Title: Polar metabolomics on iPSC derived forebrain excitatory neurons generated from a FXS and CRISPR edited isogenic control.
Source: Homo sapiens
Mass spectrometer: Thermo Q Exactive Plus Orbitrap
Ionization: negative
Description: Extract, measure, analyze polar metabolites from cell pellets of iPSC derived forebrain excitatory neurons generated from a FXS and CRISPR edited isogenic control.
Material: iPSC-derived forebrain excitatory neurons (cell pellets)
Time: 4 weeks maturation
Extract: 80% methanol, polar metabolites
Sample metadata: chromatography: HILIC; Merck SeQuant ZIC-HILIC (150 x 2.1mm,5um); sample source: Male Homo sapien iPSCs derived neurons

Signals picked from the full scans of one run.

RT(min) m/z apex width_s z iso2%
2.50 84.044 4.6e4 6 - -
2.50 524.208 2.0e5 6 1 -
2.50 486.140 1.4e5 6 1 -
2.52 109.003 7.5e4 20 - -
2.52 93.044 7.2e4 10 - -
2.52 168.041 7.0e4 10 - -
2.52 107.060 5.1e4 13 - -
2.52 242.566 4.5e4 4 - -
2.52 168.077 4.3e4 20 - -
2.52 261.134 3.4e4 7 - -
2.55 163.039 1.3e5 20 - -
2.55 133.065 1.2e5 339 - -
2.55 151.039 9.2e4 55 - -
2.55 542.218 4.4e4 10 1 -
2.57 166.887 2.2e5 14 - -
2.57 226.891 1.8e5 13 - -
2.57 299.114 7.4e4 13 - -
2.57 92.927 5.5e4 9 - -
2.57 88.039 5.2e4 9 - -
2.57 324.798 5.1e4 6 - -
2.57 141.091 4.6e4 6 - -
2.57 155.045 4.5e4 6 - -
2.57 235.083 3.4e4 4 - -
2.60 146.024 1.0e5 218 - -
2.60 153.041 7.2e4 13 - -
2.60 281.116 6.6e4 30 - -
2.60 118.945 5.7e4 12 - -
2.60 188.082 5.3e4 32 - -
2.60 185.154 4.8e4 13 - -
2.60 120.032 4.8e4 16 - -
2.60 229.092 3.3e4 7 - -
2.60 298.143 3.3e4 4 - -
2.62 123.044 1.6e5 27 - -
2.62 96.968 8.9e4 45 - -
2.62 102.055 8.5e4 43 - -
2.62 163.112 6.0e4 20 - -
2.62 170.071 5.6e4 6 - -
2.62 126.030 5.1e4 6 - -
2.62 107.049 5.1e4 7 - -
2.62 94.037 4.5e4 9 - -
2.62 164.057 4.4e4 9 - -
2.62 326.796 4.3e4 7 - -
2.62 215.105 4.3e4 7 - -
2.62 322.801 3.2e4 3 - -
2.64 118.908 1.3e5 9 - -
2.64 124.059 4.4e4 7 - -
2.64 95.979 4.1e4 6 - -
2.64 113.023 3.6e4 7 - -
2.67 211.061 5.6e4 12 - -
2.67 72.008 5.1e4 7 - -
2.67 150.001 4.7e4 7 - -
2.69 192.077 6.2e4 9 - -
2.69 181.036 3.9e4 6 - -
2.69 221.068 3.4e4 4 - -
2.72 848.603 4.5e4 6 - -
2.72 92.974 4.0e4 6 - -
2.72 357.062 3.6e4 14 - -
2.74 180.041 5.3e4 10 - -
2.74 93.027 4.3e4 13 - -
2.74 106.971 4.0e4 6 - -
2.74 134.894 4.0e4 6 - -
2.74 371.060 3.8e4 16 1 -
2.76 104.974 1.2e5 16 - -
2.76 194.056 4.8e4 7 - -
2.79 76.987 6.9e4 13 - -
2.79 189.089 6.9e4 13 - -
2.79 131.070 6.0e4 17 - -
2.79 155.045 5.9e4 25 - -
2.79 168.041 5.6e4 35 - -
2.79 83.032 5.1e4 9 - -
2.79 124.059 5.1e4 13 - -
2.79 90.970 4.5e4 9 - -
2.79 372.108 4.2e4 19 - -
2.79 145.059 3.8e4 9 - -
2.79 151.075 3.5e4 7 - -
2.79 234.063 3.3e4 4 - -
2.79 336.132 3.4e4 25 - -
2.81 117.020 1.9e5 16 - -
2.81 109.003 6.8e4 6 - -
2.81 199.081 6.1e4 30 - -
2.81 125.071 5.8e4 30 - -
2.81 192.088 5.3e4 23 - -
2.81 181.991 5.3e4 10 - -
2.81 192.077 5.3e4 10 - -
2.81 129.045 5.3e4 15 - -
2.81 184.097 5.0e4 19 - -
2.81 148.070 4.4e4 13 - -
2.81 245.103 4.3e4 33 - -
2.81 202.109 4.1e4 13 - -
2.81 126.055 3.9e4 10 - -
2.81 133.991 3.6e4 7 - -
2.81 211.062 3.5e4 9 - -
2.82 399.127 1.1e5 19 1 -
2.84 168.049 6.7e4 29 - -
2.84 139.006 4.8e4 23 - -
2.84 141.091 4.5e4 15 - -
2.86 111.044 3.5e4 9 - -
2.88 235.937 1.1e5 15 - -
2.88 220.084 8.9e4 12 - -
2.88 205.092 6.9e4 22 - -
